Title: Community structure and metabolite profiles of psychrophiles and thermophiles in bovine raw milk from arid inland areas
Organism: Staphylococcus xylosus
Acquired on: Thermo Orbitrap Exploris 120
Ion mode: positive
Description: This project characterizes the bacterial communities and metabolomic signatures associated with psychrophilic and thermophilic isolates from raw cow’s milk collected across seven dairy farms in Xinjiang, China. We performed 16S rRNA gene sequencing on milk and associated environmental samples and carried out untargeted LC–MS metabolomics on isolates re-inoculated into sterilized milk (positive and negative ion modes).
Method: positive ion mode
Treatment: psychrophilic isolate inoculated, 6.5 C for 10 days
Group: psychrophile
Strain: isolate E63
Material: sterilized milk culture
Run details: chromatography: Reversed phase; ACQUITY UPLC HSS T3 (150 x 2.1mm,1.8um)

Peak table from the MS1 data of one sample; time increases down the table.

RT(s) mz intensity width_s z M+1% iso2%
340 394.2876 6.0e4 5 - - -
340 276.1942 1.1e5 2 - - -
340 254.2119 1.0e5 2 - - -
340 412.4157 9.4e4 3 - - -
340 400.4154 7.5e4 2 - - -
340 199.0154 5.8e4 23 - - -
340 407.8483 5.6e4 6 - - -
341 130.5218 1.4e5 18 - - -
341 108.0229 1.2e5 1 - - -
341 290.0253 8.1e4 3 - - -
341 963.5965 5.0e4 18 - - -
341 113.0169 2.2e5 34 - - -
341 141.9835 1.2e5 50 - - -
341 240.1388 8.7e4 3 - - -
341 298.2745 6.1e4 5 - - -
341 169.1015 5.5e4 5 - - -
341 292.0222 5.3e4 2 - - -
341 357.2178 3.1e5 2 1 18 -
341 144.9571 1.6e5 31 - - -
341 115.9642 1.0e5 48 - - -
341 166.9892 6.6e4 8 - - -
341 523.3596 5.8e4 9 - - -
341 219.1749 4.8e4 4 - - -
342 316.3024 3.7e5 2 - - -
342 228.2690 2.6e5 6 1 15 -
342 376.3425 2.1e5 2 - - -
342 316.3527 1.9e5 2 - - -
342 207.0179 1.2e5 38 - - -
342 208.0157 1.2e5 29 - - -
342 847.2992 8.4e4 4 - - -
342 343.3326 8.0e4 3 - - -
342 267.1961 7.7e4 3 - - -
342 135.0807 7.3e4 3 - - -
342 378.9432 7.0e4 4 - - -
342 306.2800 5.0e4 3 - - -
342 474.3224 5.0e4 6 - - -
342 720.4652 4.8e4 5 - - -
342 544.3502 2.6e5 2 1 35 -
342 119.0137 2.2e5 51 - - -
342 140.9860 8.9e4 34 - - -
342 184.0018 7.8e4 12 - - -
342 978.7695 7.5e4 2 1 77 -
342 298.3109 5.8e4 5 - - -
342 319.2263 5.4e4 5 - - -
342 307.1893 5.2e4 14 - - -
342 456.3329 4.4e4 2 - - -
342 757.5585 4.4e4 4 - - -
342 214.1230 4.3e4 3 - - -
342 316.3408 4.3e5 3 1 18 -
342 412.3063 2.9e5 3 2 48 -
342 116.9621 2.6e5 41 - - -
342 384.3115 2.3e5 3 - - -
342 566.3320 2.2e5 2 1 27 -
342 434.3200 2.2e5 2 2 53 -
342 382.3295 1.9e5 2 1 39 -
342 234.0917 1.6e5 3 1 17 -
342 316.3599 9.8e4 2 - - -
342 253.1803 7.0e4 6 - - -
342 209.1540 6.9e4 9 - - -
342 365.1731 5.7e4 4 - - -
342 767.6152 5.3e4 4 - - -
342 275.1627 4.4e4 5 - - -
343 255.1594 6.3e4 2 - - -
343 140.9959 6.2e4 32 - - -
343 395.1833 4.7e4 3 - - -
343 286.3110 2.5e5 3 1 25 -
343 124.0395 5.7e4 32 - - -
343 139.9881 2.9e5 45 - - -
343 242.2847 1.7e5 5 - - -
343 384.8133 1.2e5 3 - - -
343 246.0917 5.9e4 2 - - -
343 934.7430 5.2e4 2 - - -
343 204.9672 5.1e4 6 - - -
343 333.2053 4.4e4 18 - - -
343 539.1653 4.3e4 2 - - -
343 411.3629 4.3e4 3 - - -
343 495.3006 6.3e4 10 - - -
343 198.0918 6.0e4 2 - - -
343 330.3373 6.0e4 5 - - -
344 299.2012 6.2e4 2 - - -
344 556.4415 5.1e4 8 - - -
344 352.3583 4.4e4 8 - - -
344 177.0550 1.3e5 3 - - -
344 317.1366 1.1e5 5 - - -
344 555.4375 7.9e4 5 - - -
344 330.9294 4.9e4 5 - - -
344 295.1734 4.3e4 2 - - -
344 265.1045 5.0e4 2 - - -
345 193.0863 2.9e5 2 1 15 -
345 177.1277 1.3e5 5 - - -
345 223.0969 7.4e4 6 - - -
345 161.0600 7.2e4 2 - - -
345 235.1331 6.3e4 7 - - -
345 194.0967 5.0e4 2 - - -
345 518.3773 4.6e4 4 - - -
345 311.1859 1.9e5 2 - - -
345 344.3166 1.7e5 5 - - -
345 517.9033 1.5e5 7 2 77 -
345 302.3059 1.4e5 4 1 30 -
345 252.9977 8.0e4 3 - - -
345 483.3116 6.8e4 2 - - -
345 113.0598 5.8e4 2 - - -
345 757.1249 5.3e4 2 - - -
345 314.1133 5.1e4 2 - - -
345 306.2432 4.8e4 3 - - -
345 120.0269 4.5e4 3 - - -
345 217.1226 4.3e4 2 - - -
345 331.0028 2.2e5 4 - - -
345 475.2295 1.3e5 3 - - -
345 251.0006 1.2e5 4 - - -
345 256.3004 1.0e5 3 - - -
345 112.5198 1.0e5 7 - - -
346 345.9391 4.0e5 8 3 45 -
346 452.1536 2.7e5 3 1 22 -
346 447.1978 2.3e5 2 1 20 -
346 165.9912 7.7e4 15 - - -
346 425.3419 4.3e4 2 - - -
346 574.3749 2.5e5 2 - - -
346 406.3298 2.3e5 29 - - -
346 469.2956 1.7e5 2 1 33 -
346 216.1386 6.9e4 4 - - -
346 451.2852 4.3e5 3 1 39 -
346 219.1384 1.5e5 3 - - -
346 567.2723 7.2e4 3 - - -
346 529.3161 7.0e4 2 - - -
346 371.3286 5.6e4 2 - - -
347 316.2853 1.2e5 4 - - -
347 546.3425 9.7e4 3 - - -
347 483.2020 8.7e4 3 - - -
347 296.2952 6.2e4 2 - - -
347 847.7002 5.0e4 2 - - -
347 338.2672 1.2e5 2 - - -
347 167.1069 1.0e5 3 - - -
347 298.2747 5.6e4 3 - - -
347 956.5528 5.2e4 3 - - -
347 299.1642 4.9e4 1 - - -
347 760.2225 4.6e4 4 - - -
347 337.2743 4.3e4 2 - - -
347 399.8506 4.3e4 7 - - -
347 132.5314 1.4e5 3 - - -
347 418.3899 9.9e4 2 - - -
347 228.1387 9.7e4 11 - - -
347 926.5523 8.2e4 1 - - -
347 257.6203 6.5e4 2 - - -
347 134.9727 6.2e4 10 - - -
347 437.3125 5.8e4 2 - - -
347 175.9549 5.6e4 22 - - -
347 388.3431 4.4e4 2 - - -
347 286.3109 3.5e5 3 1 25 -
347 219.1747 7.1e4 5 - - -
347 647.5470 4.6e4 2 - - -
348 751.5124 3.9e5 2 1 52 19
348 563.1856 3.0e5 3 1 33 -
348 558.2306 1.6e5 3 - - -
348 236.1065 1.5e5 3 - - -
348 466.2295 1.1e5 2 - - -
348 586.2614 7.3e4 5 - - -
348 434.3132 6.1e4 2 - - -
348 209.0133 5.4e4 18 - - -
348 210.0918 5.2e4 3 - - -
348 796.5707 4.1e5 2 1 51 16
348 374.3636 3.5e5 3 1 35 -
348 414.2160 2.5e5 2 - - -
348 130.0500 2.2e5 158 - - -
348 237.6057 2.1e5 2 - - -
348 476.3244 2.0e5 2 - - -
348 407.3028 1.4e5 3 - - -
348 181.0862 1.4e5 3 - - -
348 449.3491 1.3e5 2 - - -
348 409.1758 1.3e5 3 - - -
348 237.1067 1.0e5 2 - - -
348 258.1196 8.1e4 2 - - -
348 291.1949 6.5e4 4 - - -
348 541.2033 5.8e4 2 - - -
348 185.9889 4.7e4 2 - - -
348 387.1938 2.6e5 2 1 19 -
348 361.2358 7.7e4 8 - - -
348 463.3287 6.8e4 2 - - -
348 123.9645 6.6e4 21 - - -
348 300.2537 5.5e4 3 - - -
348 161.9698 4.5e4 9 - - -
348 221.9943 4.3e4 8 - - -
348 361.2010 4.3e4 2 - - -
349 346.6078 6.0e4 2 - - -
349 274.0926 5.3e4 34 - - -
349 123.0919 5.1e4 7 - - -
349 359.2412 5.0e4 4 - - -
349 499.3398 4.6e4 2 - - -
349 163.1121 4.4e4 3 - - -
349 302.1215 3.2e5 2 1 19 -
349 131.5336 2.3e5 31 - - -
349 255.1960 8.1e4 3 - - -
349 847.4991 5.0e4 2 - - -
349 746.5683 4.5e4 7 - - -
349 175.1484 4.4e4 8 - - -
349 347.1709 1.9e5 2 1 23 -
349 277.1782 1.1e5 4 - - -
349 652.3188 1.0e5 3 - - -
349 369.1528 8.4e4 2 - - -
349 237.1854 7.7e4 6 - - -
349 916.7100 6.4e4 9 - - -
349 635.2924 5.3e4 2 - - -
349 425.2154 5.2e4 9 - - -
349 835.6675 4.8e4 2 - - -
349 657.2741 3.3e5 2 1 29 -
349 335.1833 8.0e4 3 - - -
349 259.1543 6.0e4 2 - - -
349 293.2113 5.0e4 9 - - -
349 305.2096 4.3e4 4 - - -
350 536.8025 1.3e5 3 2 72 -
350 243.0842 5.9e4 6 - - -
350 407.8484 5.3e4 4 - - -
350 435.3270 5.0e4 2 - - -
350 209.1540 1.7e5 3 - - -
350 425.3422 8.1e4 3 - - -
350 261.1815 6.1e4 2 - - -
350 112.5196 6.1e4 1 - - -
350 886.5569 4.8e4 12 - - -
350 471.3478 3.2e5 3 1 34 -
350 407.3321 1.1e5 3 - - -
350 601.5190 6.0e4 12 - - -
350 144.0658 4.9e4 44 - - -
350 847.2993 4.8e4 3 - - -
350 457.4009 4.5e4 1 - - -
350 700.4979 4.4e4 4 - - -
351 453.3371 1.9e5 3 1 42 -
351 812.4467 7.9e4 2 - - -
351 367.3212 5.3e4 3 - - -
351 103.9558 4.6e4 15 - - -
351 757.4264 4.4e4 1 - - -
351 135.0805 2.3e5 1 - - -
351 672.4276 9.4e4 3 - - -
351 398.3267 9.1e4 3 2 72 -
351 235.0693 5.6e4 2 - - -
351 358.3321 5.0e4 5 - - -
351 554.2734 9.5e4 4 - - -
351 483.2500 5.8e4 3 - - -
351 388.3427 5.4e4 2 - - -
351 310.3111 5.3e4 2 - - -
351 570.4586 5.2e4 3 - - -
351 594.1594 4.4e4 2 - - -
351 867.3727 2.8e5 2 1 39 23
351 458.2546 2.6e5 2 1 29 -
351 295.1181 2.4e5 2 - - -
351 473.2655 2.1e5 3 1 30 -
351 119.0834 2.1e5 2 - - -
351 515.2760 1.4e5 3 - - -
351 446.2547 1.3e5 3 - - -
351 257.0821 1.2e5 3 - - -
351 299.1493 1.2e5 2 - - -
351 165.0760 1.1e5 3 - - -
351 723.4421 9.5e4 3 1 67 -
351 255.5828 8.4e4 2 - - -
351 518.1361 7.8e4 2 - - -
351 488.3014 6.8e4 5 - - -
351 114.0166 6.7e4 8 - - -
351 264.1388 6.3e4 7 - - -
351 143.0818 5.8e4 3 - - -
351 532.2927 4.7e4 2 - - -
351 109.1013 4.7e4 11 - - -
351 137.0460 4.5e4 3 - - -
352 281.1389 4.3e5 3 1 15 -
352 397.2016 2.8e5 3 - - -
352 236.5685 1.2e5 2 - - -
352 476.2650 8.0e4 3 - - -
352 745.5512 7.8e4 4 - - -
352 256.5829 7.4e4 3 - - -
352 340.2498 7.2e4 3 - - -
352 372.3480 7.1e4 3 - - -
352 306.2431 6.9e4 3 - - -
352 277.0965 5.9e4 2 - - -
352 505.1817 5.6e4 2 - - -
352 236.0698 5.5e4 2 - - -
352 184.4858 5.5e4 3 - - -
352 673.4293 4.9e4 2 - - -
352 766.5232 2.8e5 2 1 48 -
352 300.3266 1.8e5 3 - - -
352 374.3275 1.3e5 3 - - -
352 346.2359 9.8e4 2 - - -
352 502.2809 7.5e4 2 - - -
352 390.3585 6.8e4 2 - - -
352 314.3425 5.9e4 6 - - -
352 324.2906 5.6e4 2 - - -
352 298.3110 5.3e4 4 - - -
352 183.1747 5.0e4 5 - - -
352 318.3009 4.8e4 1 - - -
352 352.1244 4.8e4 6 - - -
352 439.3902 1.1e5 2 - - -
352 701.4597 9.5e4 3 1 63 -
352 191.1070 5.2e4 3 - - -
352 414.4312 4.8e4 1 - - -
353 238.2170 2.3e5 6 - - -
353 112.5199 1.0e5 5 - - -
353 388.3794 8.4e4 2 - - -
353 351.2745 4.9e4 2 - - -
353 396.3456 8.9e4 2 - - -
353 373.2568 8.8e4 4 - - -
353 558.3662 6.7e4 3 - - -
353 368.3014 6.2e4 3 - - -
353 352.3197 5.9e4 2 - - -
353 408.3528 4.7e4 3 - - -
353 120.0269 4.6e4 3 - - -
353 221.9943 4.4e4 11 - - -
353 422.3116 3.1e5 2 1 25 -
353 423.1996 2.8e5 3 1 28 -
353 238.1231 1.8e5 7 1 19 -
353 252.1387 1.4e5 5 - - -
353 281.2956 1.2e5 3 - - -
353 412.3797 1.1e5 2 - - -
353 418.2440 1.1e5 3 - - -
353 383.6155 6.5e4 6 - - -
353 337.2364 5.7e4 7 - - -
354 239.2010 5.6e4 7 - - -
354 474.3227 4.5e4 3 - - -
354 278.2096 4.2e5 4 1 18 -
354 262.1298 1.6e5 2 - - -
354 292.2275 1.0e5 3 - - -
354 197.0601 1.0e5 2 - - -
354 418.3898 7.5e4 3 - - -
354 495.3010 6.9e4 6 - - -
354 282.3162 6.7e4 2 - - -
354 700.5132 5.5e4 2 - - -
354 390.2126 4.9e4 1 - - -
354 295.1909 9.4e4 2 - - -
354 315.1211 7.6e4 3 - - -
354 383.9497 6.0e4 4 - - -
354 183.1171 5.9e4 7 - - -
354 419.3145 2.1e5 3 2 60 -
354 395.1683 7.6e4 5 - - -
354 431.3251 5.9e4 5 - - -
355 301.1651 2.1e5 4 - - -
355 346.2231 1.8e5 5 - - -
355 313.3302 7.8e4 19 - - -
355 580.5379 4.7e4 4 - - -
355 318.1917 3.2e5 5 1 22 -
355 113.0599 2.4e5 4 - - -
355 252.1235 1.9e5 3 - - -
355 801.6212 4.4e4 2 - - -
355 323.4930 5.0e4 3 - - -
355 317.1367 4.6e4 3 - - -
355 662.5029 4.3e4 5 - - -
356 253.1436 1.0e5 3 - - -
356 311.1840 7.2e4 4 - - -
356 290.2849 5.1e4 2 - - -
356 367.2472 5.9e4 3 - - -
356 370.3322 5.7e4 3 - - -
356 251.2009 5.6e4 11 - - -
356 330.9294 4.9e4 10 - - -
356 290.2097 3.1e5 3 1 23 -
356 251.1647 1.2e5 3 - - -
356 355.0707 4.9e4 6 - - -
356 268.2276 2.8e5 3 1 21 -
356 572.2459 6.7e4 3 - - -
356 235.1696 5.5e4 10 - - -
357 751.6203 3.6e5 3 1 44 -
357 577.2014 1.1e5 3 - - -
357 270.2796 4.9e4 8 - - -
357 487.3424 8.0e4 3 - - -
357 497.2178 6.7e4 3 - - -
357 407.2408 5.7e4 2 - - -
357 265.0686 4.5e4 1 - - -
357 328.3216 2.7e5 2 1 22 -
357 310.2359 2.0e5 2 - - -
357 335.2203 8.4e4 10 - - -
357 329.2307 7.2e4 6 - - -
357 323.2421 5.7e4 4 - - -
357 172.1700 5.0e4 2 - - -
357 155.9750 5.0e4 6 - - -
357 301.1076 4.4e4 1 - - -
358 358.3322 3.1e5 3 1 24 -
358 411.2150 1.9e5 3 1 27 -
358 688.2331 1.2e5 3 1 24 -
358 483.2022 1.2e5 3 - - -
358 724.4409 7.8e4 1 - - -
358 683.2780 7.5e4 3 - - -
358 340.3214 7.0e4 3 - - -
358 119.0846 6.0e4 1 - - -
358 198.1856 4.8e4 4 - - -
358 313.2377 4.7e4 6 - - -
358 835.5276 4.3e4 14 - - -
358 389.2329 3.6e5 3 1 26 -
358 637.2626 6.9e4 2 - - -
358 711.3090 5.6e4 2 - - -
358 250.2170 5.5e4 4 - - -
358 307.2483 4.9e4 2 - - -
358 721.3294 4.8e4 1 - - -
358 295.1180 4.5e4 2 - - -
358 356.3529 3.1e5 3 1 25 -
358 209.1903 2.5e5 4 1 15 -
358 191.1433 2.3e5 3 - - -
358 743.3101 2.1e5 3 1 38 -
358 191.1797 1.1e5 4 - - -
358 135.0806 9.8e4 3 - - -
358 286.2746 4.9e4 3 - - -
358 237.1854 4.5e4 8 - - -
358 851.3988 2.8e5 2 1 59 15
358 738.3554 1.1e5 3 1 41 -
358 119.0858 9.3e4 3 - - -
358 328.3580 6.7e4 7 - - -
358 401.3457 5.4e4 3 - - -
